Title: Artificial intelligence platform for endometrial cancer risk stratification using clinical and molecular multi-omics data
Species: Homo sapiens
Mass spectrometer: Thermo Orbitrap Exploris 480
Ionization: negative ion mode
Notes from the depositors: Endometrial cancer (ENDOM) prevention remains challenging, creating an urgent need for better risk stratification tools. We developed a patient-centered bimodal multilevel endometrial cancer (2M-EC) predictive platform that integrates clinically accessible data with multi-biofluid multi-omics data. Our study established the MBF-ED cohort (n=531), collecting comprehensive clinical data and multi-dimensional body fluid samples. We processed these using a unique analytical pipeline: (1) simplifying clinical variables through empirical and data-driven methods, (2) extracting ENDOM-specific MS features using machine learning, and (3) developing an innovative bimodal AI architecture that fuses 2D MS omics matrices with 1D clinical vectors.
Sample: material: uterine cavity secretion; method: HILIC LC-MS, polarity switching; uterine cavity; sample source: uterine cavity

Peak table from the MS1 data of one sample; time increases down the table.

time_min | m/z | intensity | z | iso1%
3.69 | 409.236 | 8.5e5 | 1 | 28
3.69 | 557.322 | 7.9e5 | - | -
3.69 | 636.349 | 4.8e5 | - | -
3.69 | 312.823 | 4.0e5 | - | -
3.69 | 596.357 | 3.8e5 | - | -
3.69 | 169.123 | 3.6e5 | - | -
3.69 | 568.397 | 3.2e5 | - | -
3.69 | 655.339 | 3.0e5 | - | -
3.70 | 254.034 | 7.0e5 | - | -
3.70 | 566.383 | 6.9e5 | 1 | 37
3.70 | 495.273 | 5.4e5 | - | -
3.70 | 494.361 | 4.6e5 | - | -
3.70 | 1049.680 | 3.1e5 | - | -
3.70 | 327.233 | 3.0e5 | - | -
3.71 | 530.302 | 3.5e6 | 1 | 31
3.71 | 526.294 | 2.7e6 | 1 | 29
3.71 | 152.072 | 1.1e6 | - | -
3.71 | 492.346 | 9.7e5 | 1 | 30
3.71 | 540.331 | 9.4e5 | 1 | 34
3.71 | 995.610 | 4.3e5 | 1 | 49
3.71 | 558.237 | 3.5e5 | - | -
3.72 | 485.092 | 1.4e6 | 1 | 18
3.72 | 552.331 | 1.1e6 | 1 | 26
3.72 | 499.291 | 2.8e5 | - | -
3.72 | 582.282 | 2.7e5 | - | -
3.73 | 502.295 | 1.8e6 | 1 | 29
3.73 | 108.020 | 5.7e5 | - | -
3.73 | 646.359 | 5.5e5 | - | -
3.73 | 498.262 | 5.0e5 | - | -
3.73 | 152.024 | 4.8e5 | - | -
3.73 | 975.640 | 4.7e5 | 1 | 45
3.73 | 413.277 | 3.7e5 | - | -
3.73 | 271.228 | 3.0e5 | - | -
3.73 | 973.625 | 2.9e5 | - | -
3.73 | 310.174 | 2.7e5 | - | -
3.73 | 743.410 | 2.6e5 | - | -
3.74 | 467.334 | 5.0e5 | - | -
3.74 | 560.298 | 3.4e5 | - | -
3.75 | 250.951 | 1.6e6 | 1 | 10
3.75 | 466.295 | 8.2e5 | 1 | 22
